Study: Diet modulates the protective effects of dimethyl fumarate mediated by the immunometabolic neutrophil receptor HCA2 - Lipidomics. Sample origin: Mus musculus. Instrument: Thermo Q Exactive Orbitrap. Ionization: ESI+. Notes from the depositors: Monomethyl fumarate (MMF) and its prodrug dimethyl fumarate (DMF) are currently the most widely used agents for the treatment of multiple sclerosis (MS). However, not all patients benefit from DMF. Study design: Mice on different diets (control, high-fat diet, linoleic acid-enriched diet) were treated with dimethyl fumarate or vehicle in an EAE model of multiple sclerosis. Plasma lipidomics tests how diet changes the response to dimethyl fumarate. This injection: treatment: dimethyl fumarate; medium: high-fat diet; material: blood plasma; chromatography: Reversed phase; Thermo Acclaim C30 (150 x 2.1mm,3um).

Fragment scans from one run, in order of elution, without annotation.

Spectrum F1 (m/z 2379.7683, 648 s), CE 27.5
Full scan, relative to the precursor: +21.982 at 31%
184.074=100
507.313=9
649.519=6
614.216=6
674.556=5
535.477=5
320.807=5
237.209=4
338.616=4
191.780=3
183.238=3

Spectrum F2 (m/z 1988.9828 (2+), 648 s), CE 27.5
810.605=100
811.605=32
786.600=27
760.590=23
2464.125=17
783.575=16
484.298=12

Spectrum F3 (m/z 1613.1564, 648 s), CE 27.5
184.074=100
863.038=4
829.375=3
125.000=3
185.077=3
347.959=2
286.491=2
149.779=2
162.744=2
178.704=2

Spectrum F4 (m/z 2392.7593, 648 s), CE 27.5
184.074=100
649.520=16
832.587=8
650.523=7
810.599=6
1048.517=6
782.566=6
198.088=5
773.504=5
724.330=5
185.078=5
523.310=5
182.540=4
234.375=4

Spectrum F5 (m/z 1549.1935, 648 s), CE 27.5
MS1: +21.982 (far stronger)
184.074=100
185.077=18
928.285=6
709.081=6
468.692=5
359.357=5
391.151=5
323.995=5
161.242=4
203.367=4
125.964=4
125.182=3
120.695=3

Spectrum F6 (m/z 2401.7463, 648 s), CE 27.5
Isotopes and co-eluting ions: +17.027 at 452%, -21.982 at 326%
184.074=100
649.520=39
2257.451=22
1906.761=22
1413.249=20
1289.058=20
541.192=18
433.509=17
570.341=17
827.633=16
431.512=16
353.618=14
346.217=14
271.666=12
219.513=12
190.004=11

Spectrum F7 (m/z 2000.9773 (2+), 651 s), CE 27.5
810.604=100
811.611=30
760.585=20
1620.177=13
761.590=12
649.521=9
1621.205=9
1570.180=8
812.606=7
824.614=6
2508.021=5
773.513=5
650.516=5
1049.180=5
1180.438=5
467.015=5
484.437=5
335.591=4
566.049=4
316.030=4
311.666=4

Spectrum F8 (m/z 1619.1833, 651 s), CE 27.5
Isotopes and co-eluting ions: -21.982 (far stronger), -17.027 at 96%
184.074=100
810.604=5
125.000=2
649.520=2
198.090=2

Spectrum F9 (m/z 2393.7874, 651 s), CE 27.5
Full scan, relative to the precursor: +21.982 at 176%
184.074=100
1519.941=8
810.598=6
741.327=6
619.565=6
326.499=5
494.242=5
408.874=5
246.792=5
413.335=5
275.302=5
189.100=4
196.044=4
196.603=4
171.116=3

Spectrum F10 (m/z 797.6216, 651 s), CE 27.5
184.074=100
185.078=20
186.079=12
91.949=6
86.097=4
91.955=4
104.107=2

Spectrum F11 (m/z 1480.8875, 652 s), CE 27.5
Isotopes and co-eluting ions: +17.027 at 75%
204.088=100
186.077=73
264.270=64
126.056=30
262.254=26
144.066=25
138.056=18
367.067=16
628.605=15
892.441=14
230.233=13
623.680=13
422.822=13
139.008=13
182.987=12
174.893=12

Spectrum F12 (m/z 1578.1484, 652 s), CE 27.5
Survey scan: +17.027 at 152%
184.074=100
527.559=11
493.235=10
461.219=9
204.514=8
237.583=7
154.116=7
195.989=7
189.152=7
115.948=6
